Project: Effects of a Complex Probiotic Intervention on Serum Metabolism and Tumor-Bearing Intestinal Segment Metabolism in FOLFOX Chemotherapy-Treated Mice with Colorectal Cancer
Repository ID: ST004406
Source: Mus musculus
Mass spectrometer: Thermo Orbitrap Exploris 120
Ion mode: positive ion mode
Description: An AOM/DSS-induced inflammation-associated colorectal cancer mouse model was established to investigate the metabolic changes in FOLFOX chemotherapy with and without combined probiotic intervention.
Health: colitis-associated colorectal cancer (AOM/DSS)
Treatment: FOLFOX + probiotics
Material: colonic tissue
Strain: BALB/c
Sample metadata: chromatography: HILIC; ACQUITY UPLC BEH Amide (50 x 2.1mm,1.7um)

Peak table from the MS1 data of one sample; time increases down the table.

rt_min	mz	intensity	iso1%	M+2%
3.60	231.170	2.9e5	-	-
3.60	253.014	2.8e5	-	-
3.60	243.011	2.8e5	-	-
3.60	182.081	1.8e5	-	-
3.60	262.129	1.5e5	-	-
3.60	123.055	1.2e5	-	-
3.60	318.986	9.3e4	-	-
3.60	268.988	8.5e4	-	-
3.60	163.933	8.3e4	-	-
3.60	165.001	8.1e4	-	-
3.60	379.007	7.8e4	-	-
3.60	333.051	6.7e4	-	-
3.61	95.060	1.1e6	6	-
3.61	160.901	2.6e5	-	-
3.61	213.022	2.3e5	-	-
3.61	297.999	1.4e5	-	-
3.61	295.025	1.2e5	-	-
3.61	381.982	8.4e4	-	-
3.61	349.029	6.7e4	-	-
3.62	107.967	1.1e6	-	-
3.62	202.166	3.8e5	-	-
3.62	259.140	3.4e5	-	-
3.62	180.978	2.4e5	-	-
3.62	218.113	2.3e5	-	-
3.62	255.097	2.1e5	-	-
3.62	190.107	2.1e5	-	-
3.62	148.074	1.8e5	-	-
3.62	144.077	1.8e5	-	-
3.62	273.043	1.8e5	-	-
3.62	301.150	1.7e5	-	-
3.62	190.082	1.6e5	-	-
3.62	304.198	1.4e5	-	-
3.62	234.046	1.2e5	-	-
3.62	257.160	1.0e5	-	-
3.62	206.027	9.4e4	-	-
3.62	113.084	9.3e4	-	-
3.62	317.193	8.7e4	-	-
3.62	171.113	8.7e4	-	-
3.62	291.992	8.2e4	-	-
3.62	331.981	8.0e4	-	-
